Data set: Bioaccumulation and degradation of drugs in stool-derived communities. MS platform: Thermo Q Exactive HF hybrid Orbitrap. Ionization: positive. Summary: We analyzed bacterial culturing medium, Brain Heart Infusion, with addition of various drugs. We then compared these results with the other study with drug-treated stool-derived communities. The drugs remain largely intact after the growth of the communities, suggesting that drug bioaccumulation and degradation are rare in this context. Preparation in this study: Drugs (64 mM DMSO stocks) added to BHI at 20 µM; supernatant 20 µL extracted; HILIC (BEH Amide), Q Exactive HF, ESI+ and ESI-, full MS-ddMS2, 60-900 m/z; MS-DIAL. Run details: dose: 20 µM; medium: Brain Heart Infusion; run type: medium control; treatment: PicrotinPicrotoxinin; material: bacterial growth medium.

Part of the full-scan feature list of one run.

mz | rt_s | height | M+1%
453.2708 | 85 | 3.4e5 | -
263.1503 | 85 | 4.5e5 | -
414.2431 | 85 | 3.7e5 | -
213.1003 | 87 | 6.6e5 | -
124.0951 | 87 | 5.8e5 | -
128.0820 | 87 | 3.0e6 | 5
435.2216 | 87 | 1.5e6 | -
199.1886 | 87 | 1.2e6 | -
142.0976 | 87 | 7.6e5 | -
150.0914 | 87 | 6.8e5 | -
222.0873 | 87 | 5.3e5 | -
445.1807 | 87 | 4.4e5 | -
537.5355 | 87 | 4.3e5 | -
299.0326 | 87 | 4.1e5 | -
195.0765 | 87 | 4.5e6 | -
125.0711 | 87 | 4.2e6 | 7
203.1027 | 87 | 3.6e5 | -
312.0277 | 88 | 1.1e6 | 13
127.0616 | 88 | 7.6e5 | -
186.0761 | 88 | 6.9e5 | -
240.0842 | 88 | 6.4e5 | -
353.0544 | 88 | 3.5e5 | -
218.1024 | 88 | 3.9e6 | 11
248.1023 | 88 | 1.2e6 | 14
110.0351 | 88 | 9.1e5 | -
307.1501 | 88 | 6.1e5 | -
417.1416 | 88 | 4.6e5 | -
215.1024 | 89 | 1.7e6 | -
200.0918 | 89 | 1.3e6 | -
395.1596 | 89 | 5.7e5 | -
311.0737 | 89 | 4.4e5 | -
225.1598 | 89 | 1.1e6 | -
222.0198 | 89 | 8.2e5 | -
572.3080 | 90 | 6.5e5 | -
312.1343 | 90 | 2.0e6 | 15
206.0458 | 90 | 1.8e6 | -
267.0774 | 90 | 1.1e6 | 15
202.1802 | 90 | 4.2e5 | -
60.0450 | 91 | 2.9e6 | -
178.0975 | 91 | 1.5e6 | 9
127.0391 | 91 | 1.1e6 | -
218.0846 | 91 | 8.1e5 | -
125.0904 | 91 | 7.7e5 | -
158.1540 | 91 | 5.9e5 | -
181.0608 | 92 | 1.1e6 | -
198.0874 | 92 | 6.7e5 | -
287.1635 | 92 | 6.3e5 | -
239.1754 | 92 | 5.4e5 | -
291.1567 | 92 | 3.2e5 | -
118.1228 | 92 | 1.5e6 | 7
142.1227 | 92 | 1.1e6 | -
229.1224 | 92 | 1.1e6 | -
426.1905 | 92 | 7.7e5 | 15
104.1073 | 93 | 4.0e6 | 6
191.0485 | 93 | 3.0e6 | 6
181.0971 | 93 | 1.4e6 | -
183.0765 | 93 | 5.5e5 | -
204.0867 | 93 | 4.3e5 | -
154.0499 | 93 | 4.1e5 | -
61.2732 | 93 | 3.6e5 | -
428.1520 | 93 | 3.6e5 | -
228.1958 | 93 | 3.4e5 | -
433.1753 | 93 | 3.3e5 | -
271.1766 | 93 | 3.3e5 | -
130.0864 | 93 | 3.5e6 | 8
154.0863 | 93 | 2.8e6 | 9
267.1452 | 93 | 2.5e6 | 13
290.1533 | 93 | 2.0e6 | -
61.0402 | 93 | 1.8e6 | -
230.0482 | 93 | 1.2e6 | 11
332.2003 | 93 | 7.9e5 | 25
558.2925 | 93 | 4.5e5 | 45
94.0655 | 94 | 2.7e6 | -
71.0860 | 94 | 4.6e5 | -
134.0965 | 94 | 4.1e5 | -
305.1528 | 94 | 3.6e5 | -
174.0761 | 94 | 3.2e5 | -
154.0975 | 94 | 1.6e6 | 9
145.0761 | 94 | 1.4e6 | -
130.1227 | 94 | 8.6e5 | -
225.1233 | 94 | 8.5e5 | -
366.1847 | 94 | 6.2e5 | 26
273.1234 | 94 | 3.7e5 | -
269.1608 | 94 | 3.7e5 | -
374.2286 | 94 | 3.3e5 | -
256.1180 | 94 | 3.2e5 | -
98.0967 | 95 | 1.2e6 | -
261.1444 | 95 | 7.1e5 | -
310.1761 | 95 | 3.2e5 | -
121.0762 | 95 | 1.7e6 | -
101.1076 | 95 | 1.1e6 | -
373.2445 | 95 | 6.2e5 | -
224.9957 | 95 | 4.4e5 | -
235.1077 | 95 | 3.9e5 | -
94.0655 | 96 | 4.2e6 | -
319.1183 | 96 | 2.9e6 | 13
237.1597 | 96 | 1.5e6 | -
171.1492 | 96 | 9.7e5 | -
144.1019 | 96 | 9.1e5 | -
138.0914 | 96 | 7.8e5 | -
259.1440 | 96 | 7.7e5 | -
185.0921 | 96 | 6.6e5 | -
248.1127 | 96 | 5.3e5 | -
215.9954 | 96 | 4.6e5 | -
361.1730 | 96 | 4.3e5 | -
149.0234 | 96 | 3.7e5 | -
323.1237 | 96 | 3.3e5 | -
148.0968 | 96 | 2.8e6 | -
211.1077 | 96 | 1.8e6 | 12
380.1498 | 96 | 1.1e6 | -
417.0954 | 96 | 8.6e5 | -
623.3401 | 96 | 7.4e5 | 37
271.1658 | 96 | 7.0e5 | -
228.1343 | 96 | 5.9e5 | -
195.1228 | 96 | 3.7e5 | -
110.0202 | 97 | 2.1e6 | -
141.1022 | 97 | 2.6e6 | 11
90.0553 | 97 | 2.2e6 | -
257.1284 | 97 | 8.5e5 | -
439.2552 | 97 | 5.7e5 | -
117.0660 | 97 | 4.8e5 | -
236.1644 | 97 | 4.6e5 | -
176.1070 | 97 | 3.5e5 | -
463.2412 | 97 | 2.1e6 | 24
570.3132 | 97 | 1.3e6 | 27
197.1285 | 97 | 1.3e6 | -
209.1285 | 97 | 9.6e5 | -
232.1445 | 97 | 9.5e5 | -
284.1604 | 97 | 8.0e5 | -
154.1056 | 97 | 7.6e5 | -
374.1742 | 97 | 6.9e5 | 28
288.1915 | 97 | 6.8e5 | -
592.2951 | 97 | 5.8e5 | -
539.1800 | 97 | 5.8e5 | 33
265.1172 | 97 | 5.6e5 | -
350.1689 | 97 | 4.9e5 | -
60.7838 | 97 | 4.6e5 | -
345.2133 | 97 | 4.0e5 | -
287.0696 | 97 | 3.9e5 | -
432.1080 | 97 | 3.4e5 | -
140.0819 | 98 | 2.0e6 | -
195.1492 | 98 | 1.5e6 | 18
384.0852 | 98 | 7.6e5 | -
235.9866 | 98 | 7.5e5 | -
60.7828 | 98 | 6.3e5 | -
250.1286 | 98 | 3.9e5 | -
379.1064 | 98 | 3.8e5 | -
199.1441 | 98 | 3.2e5 | -
107.0705 | 98 | 8.5e5 | -
116.1072 | 98 | 6.2e5 | -
538.3233 | 98 | 3.6e5 | -
60.0449 | 99 | 3.5e6 | -
507.2430 | 99 | 1.4e6 | -
212.1281 | 99 | 1.3e6 | -
338.0797 | 99 | 1.2e6 | 17
315.1451 | 99 | 1.2e6 | -
155.1179 | 99 | 8.6e5 | -
360.2130 | 99 | 6.5e5 | -
136.5074 | 99 | 5.9e5 | -
135.6184 | 99 | 5.4e5 | -
316.1499 | 99 | 4.3e5 | -
98.0716 | 99 | 3.9e5 | -
781.3059 | 99 | 3.4e5 | -
135.0539 | 99 | 3.2e5 | -
222.1125 | 99 | 4.3e6 | 16
227.1501 | 99 | 1.3e6 | -
277.0132 | 99 | 1.2e6 | -
119.0354 | 99 | 8.6e5 | -
343.0587 | 99 | 7.6e5 | -
364.2231 | 99 | 4.3e5 | -
166.0725 | 99 | 4.2e5 | -
188.1645 | 99 | 4.1e5 | -
352.1729 | 99 | 4.1e5 | -
293.1470 | 99 | 3.7e5 | -
315.1703 | 99 | 3.2e5 | -
354.1343 | 99 | 3.4e6 | 13
84.0812 | 99 | 2.9e6 | -
169.0608 | 99 | 2.4e6 | -
195.1129 | 99 | 1.9e6 | 12
165.1023 | 99 | 1.6e6 | -
428.2141 | 99 | 9.7e5 | 24
115.0868 | 99 | 6.5e5 | -
281.0333 | 99 | 6.1e5 | -
536.3080 | 99 | 5.8e5 | -
376.1868 | 99 | 5.7e5 | -
285.1440 | 99 | 5.2e5 | -
103.0545 | 99 | 5.1e5 | -
230.1401 | 99 | 4.9e5 | -
457.2655 | 99 | 4.6e5 | -
482.1334 | 99 | 3.7e5 | -
200.1645 | 99 | 3.3e5 | -
171.1128 | 100 | 8.2e5 | -
340.1690 | 100 | 8.0e5 | -
158.0925 | 100 | 5.5e5 | -
541.1230 | 100 | 5.3e5 | -
99.0556 | 100 | 4.9e5 | -
286.0120 | 100 | 3.7e5 | -
244.1182 | 100 | 3.7e5 | -
211.0900 | 100 | 3.5e5 | -
97.0764 | 100 | 2.8e6 | -
113.1075 | 100 | 8.4e5 | -
179.1179 | 100 | 8.3e5 | -
275.1602 | 100 | 5.9e5 | -
119.0163 | 100 | 3.4e5 | -
118.0653 | 101 | 2.5e6 | -
229.1183 | 101 | 2.2e6 | 14
379.1725 | 101 | 1.9e6 | -
258.1350 | 101 | 1.5e6 | -
217.1183 | 101 | 1.1e6 | -
241.0618 | 101 | 1.1e6 | -
175.1190 | 101 | 6.2e5 | -
130.1591 | 101 | 5.0e5 | -
125.0711 | 101 | 3.7e6 | -
155.0815 | 101 | 2.8e6 | -
113.0348 | 101 | 2.1e6 | -
345.0016 | 101 | 1.4e6 | -
175.0017 | 101 | 1.2e6 | -
264.1376 | 101 | 1.1e6 | -
211.1441 | 101 | 9.5e5 | -
128.0820 | 101 | 9.3e5 | -
225.1597 | 101 | 8.7e5 | -
267.1703 | 101 | 7.1e5 | -
340.0227 | 101 | 6.8e5 | -
189.1134 | 101 | 6.4e5 | -
415.1977 | 101 | 5.1e5 | -
198.0874 | 101 | 4.5e5 | -
355.1184 | 101 | 4.4e5 | -
168.0655 | 101 | 4.0e5 | -
484.0757 | 101 | 3.8e5 | -
386.0282 | 101 | 3.5e5 | -
260.1858 | 101 | 3.2e5 | -
111.0555 | 101 | 3.4e6 | 7
295.0664 | 101 | 1.6e6 | -
245.0768 | 101 | 1.0e6 | -
257.1497 | 101 | 5.9e5 | -
377.1005 | 101 | 5.4e5 | -
253.1549 | 101 | 4.5e5 | -
435.0352 | 101 | 3.7e5 | -
146.0812 | 101 | 3.6e5 | -
543.0661 | 101 | 3.3e5 | -
278.1136 | 102 | 2.6e6 | 15
138.0429 | 102 | 2.6e6 | 6
120.0558 | 102 | 2.5e6 | -
182.1037 | 102 | 1.9e6 | -
236.9706 | 102 | 1.1e6 | -
192.1594 | 102 | 1.0e6 | -
282.1547 | 102 | 9.9e5 | -
170.0925 | 102 | 8.4e5 | -
277.9971 | 102 | 8.3e5 | -
181.9883 | 102 | 5.9e5 | -
216.1018 | 102 | 5.8e5 | -
102.1029 | 102 | 2.3e6 | -
118.1229 | 102 | 2.0e6 | -
213.1234 | 102 | 1.4e6 | -
259.0791 | 102 | 8.5e5 | -
486.1765 | 102 | 7.8e5 | -
156.1384 | 102 | 4.5e5 | -
186.1489 | 102 | 3.7e5 | -
210.1350 | 102 | 3.6e5 | -
95.0606 | 103 | 1.8e6 | -
458.0618 | 103 | 1.0e6 | -
302.1137 | 103 | 9.2e5 | -
60.0813 | 103 | 9.0e5 | -
119.0354 | 103 | 7.4e5 | -
161.1074 | 103 | 6.3e5 | -
237.0967 | 103 | 6.0e5 | -
566.0925 | 103 | 5.8e5 | -
297.1454 | 103 | 5.6e5 | -
195.0990 | 103 | 4.5e5 | -
133.0608 | 103 | 3.5e5 | -
101.0343 | 103 | 3.2e5 | -
146.0713 | 103 | 3.1e6 | -
254.1233 | 103 | 2.4e6 | -
144.0808 | 103 | 2.1e6 | -
284.1394 | 103 | 1.6e6 | -
103.1314 | 103 | 1.1e6 | -
185.1285 | 103 | 6.5e5 | -
346.1871 | 103 | 6.2e5 | -
163.0602 | 103 | 5.0e5 | -
145.0607 | 103 | 4.9e5 | -
87.0920 | 103 | 4.7e5 | -
302.1710 | 103 | 4.7e5 | -
221.1285 | 103 | 4.6e5 | -
134.0713 | 103 | 4.4e5 | -
152.0706 | 103 | 4.3e5 | -
100.1124 | 103 | 1.8e6 | -
350.1557 | 103 | 9.3e5 | -
269.3376 | 103 | 8.5e5 | -
266.8787 | 103 | 8.1e5 | -
67.2761 | 103 | 6.8e5 | -
213.1347 | 103 | 5.2e5 | -
119.0687 | 103 | 4.6e5 | -
324.2279 | 103 | 4.4e5 | -
197.0920 | 103 | 3.6e5 | -
67.0263 | 104 | 3.9e6 | -
368.0288 | 104 | 3.0e6 | -
128.1071 | 104 | 2.7e6 | -
363.0498 | 104 | 2.4e6 | 17
213.0869 | 104 | 1.2e6 | -
313.1619 | 104 | 1.2e6 | -
136.0757 | 104 | 1.1e6 | -
229.0972 | 104 | 1.1e6 | -
467.1994 | 104 | 1.0e6 | -
144.1131 | 104 | 8.0e5 | -
124.0758 | 104 | 6.4e5 | -
89.5072 | 104 | 5.3e5 | -
67.2771 | 104 | 4.6e5 | -
212.0741 | 104 | 3.8e5 | -
296.0329 | 104 | 9.5e5 | -
245.1283 | 104 | 7.4e5 | -
163.0866 | 104 | 7.3e5 | -
193.0641 | 104 | 6.2e5 | -
534.1025 | 104 | 4.0e5 | -
109.0226 | 104 | 3.5e5 | -
160.1081 | 105 | 2.0e6 | -
589.1202 | 105 | 1.3e6 | -
201.0871 | 105 | 1.2e6 | -
150.0584 | 105 | 7.8e5 | -
635.1608 | 105 | 7.2e5 | -
301.1547 | 105 | 5.2e5 | -
116.1435 | 105 | 2.6e6 | -
522.1029 | 105 | 2.4e6 | 32
186.1237 | 105 | 8.4e5 | -
274.2741 | 105 | 7.8e5 | -
195.1606 | 105 | 7.4e5 | -
268.0727 | 105 | 6.2e5 | -
271.1123 | 105 | 6.1e5 | -
222.0848 | 105 | 5.1e5 | -
92.0372 | 105 | 4.6e5 | -
141.0005 | 105 | 8.6e5 | -
164.1363 | 105 | 8.5e5 | -
369.0319 | 105 | 4.8e5 | -
110.0203 | 106 | 3.9e6 | -
435.0823 | 106 | 2.5e6 | -
255.0175 | 106 | 1.3e6 | -
113.7258 | 106 | 1.2e6 | -
261.1446 | 106 | 9.1e5 | -
382.1663 | 106 | 7.0e5 | -
215.0931 | 106 | 4.5e6 | -
230.1441 | 106 | 3.5e6 | -
98.5123 | 106 | 2.2e6 | -
440.1085 | 106 | 1.3e6 | -
327.0500 | 106 | 1.1e6 | -
269.1860 | 106 | 8.6e5 | -
100.0873 | 106 | 8.6e5 | -
113.0711 | 106 | 4.3e5 | -
136.0482 | 107 | 1.4e6 | -
197.1397 | 107 | 5.1e5 | -
127.0868 | 107 | 8.3e5 | -
154.0974 | 107 | 3.7e5 | -
106.0688 | 107 | 3.3e6 | -
158.0271 | 107 | 1.2e6 | -
292.1291 | 107 | 1.0e6 | -
170.1289 | 107 | 5.0e5 | -
89.0424 | 108 | 3.6e6 | -
102.0916 | 108 | 3.3e6 | -
216.0855 | 108 | 1.6e6 | -
60.0814 | 108 | 1.8e6 | -
312.1917 | 108 | 1.7e6 | -
97.9691 | 108 | 9.6e5 | -
89.5072 | 108 | 5.8e5 | -
181.9881 | 108 | 7.1e5 | -
164.0568 | 108 | 7.1e5 | -
168.1213 | 108 | 6.2e5 | -
207.2067 | 109 | 4.0e6 | 13
103.8097 | 109 | 3.9e6 | 26
104.4053 | 109 | 4.0e6 | -
81.0339 | 109 | 2.9e6 | -
247.1190 | 109 | 1.0e6 | -
148.1139 | 109 | 5.1e5 | -
188.1281 | 110 | 4.2e6 | -
103.8104 | 110 | 3.5e6 | 29
370.1968 | 110 | 6.3e5 | -
427.2545 | 110 | 5.9e5 | -
251.1752 | 110 | 1.8e6 | -
112.0870 | 110 | 9.6e5 | -
328.9154 | 110 | 8.5e5 | -
289.0118 | 110 | 6.5e5 | -
273.1444 | 110 | 5.7e5 | -
330.0379 | 110 | 4.5e5 | -
287.8888 | 110 | 5.2e5 | -
139.0866 | 111 | 4.5e6 | 12
72.0813 | 111 | 4.3e6 | -
156.1019 | 111 | 1.0e6 | -
187.0865 | 111 | 6.2e5 | -
97.0764 | 111 | 3.9e5 | -
85.0764 | 111 | 4.0e6 | -
214.1185 | 111 | 2.4e6 | -
186.0761 | 111 | 2.3e6 | -
285.1598 | 111 | 1.2e6 | -
194.0812 | 111 | 5.0e5 | -
217.0641 | 111 | 4.1e5 | -
224.0116 | 111 | 4.1e5 | -
80.0250 | 111 | 3.4e5 | -
247.1441 | 111 | 3.4e5 | -
180.1019 | 112 | 1.8e6 | -
208.1808 | 112 | 1.1e6 | -
390.1758 | 112 | 7.2e5 | -
311.1059 | 112 | 5.4e5 | -
100.1124 | 112 | 4.1e5 | -
